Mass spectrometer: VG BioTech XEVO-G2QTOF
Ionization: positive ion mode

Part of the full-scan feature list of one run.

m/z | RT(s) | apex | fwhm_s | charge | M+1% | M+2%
279.226 | 664 | 4.3e2 | 0 | - | - | -
124.082 | 664 | 4.1e2 | 1 | - | - | -
282.259 | 664 | 3.6e2 | 1 | - | - | -
153.135 | 664 | 6.1e2 | 1 | - | - | -
611.315 | 664 | 3.6e2 | 1 | 1 | 36 | -
235.185 | 664 | 3.4e2 | 1 | - | - | -
102.129 | 664 | 6.2e2 | 1 | - | - | -
339.346 | 664 | 5.7e2 | 1 | - | - | -
200.165 | 664 | 3.5e2 | 3 | - | - | -
153.125 | 664 | 3.3e2 | 2 | - | - | -
377.323 | 664 | 3.2e2 | 1 | - | - | -
268.270 | 665 | 4.3e2 | 2 | - | - | -
104.103 | 665 | 3.3e2 | 1 | - | - | -
354.408 | 665 | 3.2e2 | 0 | - | - | -
255.233 | 665 | 4.2e2 | 1 | - | - | -
268.276 | 665 | 4.0e2 | 2 | - | - | -
184.987 | 665 | 3.2e2 | 2 | - | - | -
184.133 | 665 | 3.2e2 | 1 | - | - | -
124.090 | 665 | 4.4e2 | 1 | - | - | -
271.278 | 665 | 4.9e2 | 1 | - | - | -
170.097 | 665 | 3.7e2 | 1 | - | - | -
279.233 | 665 | 5.7e2 | 2 | - | - | -
151.096 | 665 | 3.3e2 | 2 | - | - | -
621.258 | 665 | 3.2e2 | 1 | - | - | -
149.021 | 665 | 5.2e2 | 1 | - | - | -
110.020 | 665 | 3.7e2 | 1 | - | - | -
143.124 | 665 | 3.5e2 | 1 | - | - | -
240.162 | 665 | 5.9e2 | 2 | - | - | -
104.109 | 665 | 5.3e2 | 1 | - | - | -
391.281 | 665 | 3.2e2 | 3 | - | - | -
315.253 | 665 | 3.2e2 | 3 | - | - | -
225.167 | 666 | 8.5e2 | 4 | - | - | -
124.086 | 666 | 5.5e2 | 4 | - | - | -
284.294 | 666 | 3.7e2 | 1 | - | - | -
187.124 | 666 | 3.5e2 | 3 | - | - | -
295.228 | 666 | 3.4e2 | 2 | - | - | -
226.180 | 666 | 3.4e2 | 1 | - | - | -
279.238 | 666 | 3.1e2 | 1 | - | - | -
235.178 | 666 | 3.1e2 | 1 | - | - | -
142.097 | 666 | 3.6e2 | 3 | - | - | -
184.131 | 666 | 3.0e2 | 1 | - | - | -
620.268 | 667 | 8.3e2 | 2 | - | - | -
143.122 | 667 | 3.1e2 | 2 | - | - | -
279.230 | 667 | 7.0e2 | 1 | - | - | -
226.176 | 667 | 3.4e2 | 2 | - | - | -
100.076 | 667 | 5.0e2 | 1 | - | - | -
284.281 | 667 | 3.5e2 | 2 | - | - | -
226.182 | 667 | 3.4e2 | 3 | - | - | -
153.139 | 667 | 3.7e2 | 1 | - | - | -
255.236 | 667 | 3.5e2 | 1 | - | - | -
295.231 | 667 | 3.4e2 | 1 | - | - | -
265.254 | 668 | 4.5e2 | 3 | - | - | -
371.101 | 668 | 3.0e2 | 1 | - | - | -
187.123 | 668 | 3.5e2 | 1 | - | - | -
236.141 | 669 | 4.0e2 | 4 | - | - | -
184.134 | 669 | 4.0e2 | 4 | - | - | -
189.961 | 669 | 3.9e2 | 1 | - | - | -
170.096 | 669 | 3.4e2 | 5 | - | - | -
611.326 | 669 | 3.3e2 | 1 | - | - | -
281.255 | 669 | 3.5e2 | 1 | - | - | -
124.089 | 669 | 4.5e2 | 1 | - | - | -
112.018 | 669 | 3.5e2 | 2 | - | - | -
267.273 | 669 | 4.3e2 | 1 | - | - | -
202.180 | 669 | 4.3e2 | 2 | - | - | -
621.271 | 669 | 3.7e2 | 1 | - | - | -
207.162 | 669 | 3.3e2 | 1 | - | - | -
283.269 | 670 | 5.1e2 | 1 | - | - | -
114.092 | 670 | 3.1e2 | 1 | - | - | -
153.134 | 670 | 5.6e2 | 1 | - | - | -
254.152 | 670 | 3.7e2 | 2 | - | - | -
226.177 | 670 | 3.3e2 | 1 | - | - | -
297.236 | 670 | 3.1e2 | 2 | - | - | -
338.338 | 670 | 5.3e2 | 1 | 1 | 24 | -
236.148 | 670 | 3.4e2 | 1 | - | - | -
130.158 | 670 | 4.7e2 | 4 | - | - | -
142.098 | 670 | 3.6e2 | 1 | - | - | -
143.128 | 671 | 3.7e2 | 1 | - | - | -
225.161 | 671 | 4.0e2 | 1 | - | - | -
235.182 | 671 | 4.9e2 | 2 | - | - | -
149.024 | 671 | 4.5e2 | 1 | - | - | -
207.158 | 671 | 3.3e2 | 2 | - | - | -
281.251 | 671 | 5.3e2 | 1 | - | - | -
143.122 | 671 | 3.5e2 | 2 | - | - | -
225.171 | 671 | 7.8e2 | 1 | - | - | -
593.270 | 671 | 7.5e2 | 3 | - | - | -
236.146 | 671 | 3.6e2 | 1 | - | - | -
202.186 | 671 | 3.1e2 | 1 | - | - | -
594.282 | 671 | 5.3e2 | 1 | - | - | -
282.275 | 671 | 3.8e2 | 1 | - | - | -
124.089 | 672 | 4.5e2 | 1 | - | - | -
240.161 | 672 | 6.5e2 | 2 | - | - | -
187.123 | 672 | 3.7e2 | 0 | - | - | -
143.129 | 672 | 5.5e2 | 1 | - | - | -
200.164 | 672 | 3.9e2 | 3 | - | - | -
171.150 | 672 | 8.2e2 | 3 | - | - | -
236.151 | 672 | 4.7e2 | 0 | - | - | -
272.274 | 672 | 7.0e2 | 1 | - | - | -
338.342 | 673 | 6.1e2 | 3 | 1 | 23 | -
207.161 | 673 | 4.5e2 | 2 | - | - | -
143.122 | 673 | 4.3e2 | 2 | - | - | -
